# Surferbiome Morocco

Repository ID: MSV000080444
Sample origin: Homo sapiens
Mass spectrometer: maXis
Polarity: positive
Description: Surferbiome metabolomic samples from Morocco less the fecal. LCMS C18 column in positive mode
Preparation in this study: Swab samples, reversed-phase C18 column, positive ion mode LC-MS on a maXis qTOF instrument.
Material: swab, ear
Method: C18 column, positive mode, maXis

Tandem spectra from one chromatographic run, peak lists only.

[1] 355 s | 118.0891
86.629 [0.19]
103.081 [0.17]
107.581 [0.18]
110.268 [0.13]
118.089 [1.00]

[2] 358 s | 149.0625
93.070 [0.05]
103.045 [0.05]
105.036 [0.16]
106.038 [0.04]
106.050 [0.04]
141.087 [0.05]
149.062 [1.00]

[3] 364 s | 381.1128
114.106 [0.11]
165.059 [0.10]
211.803 [0.10]
248.235 [0.10]
261.136 [0.10]
321.258 [0.12]
322.311 [0.44]
367.211 [0.10]
379.273 [0.10]
381.112 [1.00]

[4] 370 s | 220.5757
105.036 [1.00]
106.042 [0.20]
135.081 [0.18]
163.081 [0.35]
164.080 [0.24]
167.014 [0.16]
197.014 [0.31]
209.067 [0.56]
215.026 [0.15]
218.075 [0.15]

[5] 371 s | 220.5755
105.035 [1.00]
110.956 [0.19]
160.994 [0.32]
163.078 [0.51]
164.083 [0.22]
179.009 [0.28]
196.955 [0.22]
197.052 [0.23]
201.020 [0.23]
209.067 [0.80]

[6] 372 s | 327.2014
91.057 [0.35]
95.087 [0.23]
105.035 [0.22]
127.078 [0.22]
151.070 [0.21]
211.211 [0.21]
267.179 [0.26]
292.227 [0.21]
316.158 [0.23]
327.202 [1.00]

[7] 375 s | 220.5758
91.054 [0.25]
97.103 [0.21]
105.037 [1.00]
163.079 [0.28]
175.112 [0.26]
179.016 [0.27]
196.952 [0.24]
209.063 [0.30]
212.232 [0.30]
215.027 [0.26]

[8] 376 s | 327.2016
147.124 [0.22]
149.064 [0.31]
164.121 [0.18]
171.013 [0.35]
185.035 [0.34]
211.032 [0.21]
213.056 [0.27]
235.209 [0.26]
309.246 [0.24]
327.201 [1.00]

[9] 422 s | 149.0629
86.042 [0.07]
103.910 [0.06]
105.036 [0.27]
106.041 [0.10]
129.906 [0.06]
131.085 [0.01]
149.062 [1.00]

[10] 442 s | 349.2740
89.063 [0.03]
121.109 [0.02]
149.098 [0.03]
151.100 [0.11]
155.148 [0.02]
181.123 [0.02]
319.184 [0.02]
333.307 [0.03]
347.244 [0.03]
349.274 [1.00]

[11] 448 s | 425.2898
95.087 [0.04]
97.104 [0.05]
123.119 [0.05]
161.134 [0.05]
180.990 [0.05]
293.116 [0.06]
311.133 [0.05]
405.335 [0.05]
409.346 [0.06]
425.290 [1.00]

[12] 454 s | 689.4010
221.143 [0.03]
337.109 [0.03]
347.257 [0.25]
348.257 [0.04]
365.138 [1.00]
366.140 [0.16]
367.138 [0.04]
686.403 [0.03]
686.794 [0.04]
687.511 [0.04]

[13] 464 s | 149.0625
91.056 [0.07]
105.035 [0.16]
105.952 [0.11]
108.052 [0.03]
127.929 [0.08]
149.063 [1.00]

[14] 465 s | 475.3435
132.105 [0.66]
137.063 [0.99]
177.166 [0.64]
257.155 [0.72]
275.272 [0.63]
299.194 [0.62]
427.363 [0.66]
457.333 [0.90]
472.368 [0.73]
475.339 [1.00]

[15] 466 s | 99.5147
83.086 [0.48]
88.080 [0.18]
97.011 [1.00]
98.011 [0.54]

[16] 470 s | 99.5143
90.511 [0.64]
99.516 [1.00]

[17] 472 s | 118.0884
84.044 [0.17]
103.572 [0.14]
107.616 [0.16]
118.089 [1.00]

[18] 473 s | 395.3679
95.085 [0.33]
117.059 [0.31]
123.081 [0.42]
133.097 [0.35]
165.131 [0.30]
177.164 [0.33]
205.236 [0.30]
235.255 [0.30]
393.294 [0.42]
395.370 [1.00]

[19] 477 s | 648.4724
101.099 [0.05]
115.075 [0.05]
117.094 [0.07]
166.127 [0.03]
175.136 [0.16]
205.159 [0.05]
233.175 [0.07]
337.106 [1.00]
338.111 [0.17]
645.443 [0.05]

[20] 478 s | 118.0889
112.848 [0.18]
115.914 [0.07]
118.089 [1.00]

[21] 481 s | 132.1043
83.998 [0.10]
86.100 [0.65]
87.101 [0.11]
88.005 [0.13]
97.135 [0.11]
111.023 [0.14]
112.022 [0.11]
116.971 [0.10]
117.960 [0.08]
132.105 [1.00]

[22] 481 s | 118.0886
115.968 [0.19]
116.117 [0.05]
118.089 [1.00]

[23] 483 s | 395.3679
121.105 [0.22]
133.111 [0.21]
141.098 [0.24]
145.107 [0.25]
159.119 [0.23]
168.099 [0.17]
195.125 [0.18]
349.191 [0.23]
377.331 [0.24]
395.371 [1.00]

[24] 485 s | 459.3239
91.079 [0.06]
123.119 [0.07]
173.143 [0.05]
265.198 [0.05]
313.273 [0.07]
415.350 [0.06]
429.282 [0.06]
439.319 [0.05]
442.359 [0.06]
459.325 [1.00]

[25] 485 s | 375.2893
81.076 [0.20]
149.062 [0.20]
151.150 [0.19]
152.120 [0.19]
179.146 [0.18]
200.998 [0.15]
310.290 [0.17]
311.853 [0.19]
356.209 [0.15]
375.288 [1.00]

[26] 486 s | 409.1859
113.138 [0.11]
116.055 [0.28]
137.143 [0.07]
156.861 [0.07]
172.119 [1.00]
173.120 [0.10]
204.090 [0.22]
205.000 [0.07]
390.350 [0.07]
407.327 [0.11]

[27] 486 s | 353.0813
95.086 [0.33]
113.085 [0.40]
123.125 [0.41]
151.099 [0.35]
307.265 [1.00]
331.306 [0.33]
332.212 [0.37]
333.215 [0.36]
351.214 [0.60]
353.081 [0.33]

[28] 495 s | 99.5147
97.011 [0.66]
99.512 [1.00]

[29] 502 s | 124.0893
115.967 [0.20]
120.002 [0.12]
124.090 [1.00]

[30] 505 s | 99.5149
99.096 [0.73]
99.512 [1.00]
